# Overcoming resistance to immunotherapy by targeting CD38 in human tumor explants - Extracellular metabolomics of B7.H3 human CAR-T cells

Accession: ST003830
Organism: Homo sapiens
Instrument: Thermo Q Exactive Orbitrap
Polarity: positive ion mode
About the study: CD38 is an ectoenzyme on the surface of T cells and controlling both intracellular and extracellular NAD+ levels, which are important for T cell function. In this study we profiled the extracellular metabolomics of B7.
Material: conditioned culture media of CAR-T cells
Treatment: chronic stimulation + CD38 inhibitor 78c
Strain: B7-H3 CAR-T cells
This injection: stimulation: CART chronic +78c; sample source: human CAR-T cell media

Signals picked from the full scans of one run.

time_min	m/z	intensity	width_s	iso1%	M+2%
7.50	253.045	3.7e5	16	-	-
7.52	145.100	3.2e6	5	-	-
7.52	378.139	2.7e6	9	14	-
7.52	203.103	2.0e6	15	-	-
7.52	257.077	1.4e6	17	-	-
7.52	248.096	1.3e6	13	15	-
7.52	116.039	1.3e6	7	-	-
7.52	257.124	7.7e5	18	-	-
7.52	194.103	4.2e5	8	-	-
7.52	200.201	3.9e5	10	-	-
7.54	150.058	1.9e6	9	-	-
7.54	275.087	1.2e6	70	-	-
7.54	184.060	1.0e6	14	-	-
7.54	211.105	3.7e5	8	-	-
7.54	125.090	3.3e5	37	-	-
7.56	126.091	4.0e5	15	-	-
7.58	104.071	3.2e6	7	-	-
7.58	269.074	5.4e5	12	-	-
7.58	260.059	4.3e5	15	-	-
7.58	277.089	3.5e5	9	-	-
7.59	212.103	2.8e6	17	11	-
7.59	264.079	1.9e6	21	15	-
7.59	117.068	1.4e6	10	-	-
7.59	285.058	1.3e6	20	-	-
7.59	184.072	7.8e5	16	-	-
7.59	219.134	6.2e5	10	-	-
7.59	160.076	6.0e5	12	-	-
7.59	211.072	4.2e5	18	-	-
7.59	77.038	4.1e5	6	-	-
7.59	112.112	3.5e5	81	-	-
7.61	130.068	2.8e6	7	-	-
7.61	597.112	2.7e6	20	34	-
7.61	191.105	2.2e6	13	-	-
7.61	137.060	1.7e6	12	-	-
7.61	183.078	1.6e6	7	-	-
7.61	226.045	1.5e6	14	-	-
7.61	95.049	8.6e5	13	-	-
7.61	164.071	8.0e5	13	-	-
7.61	107.049	7.7e5	15	-	-
7.61	206.081	7.3e5	15	-	-
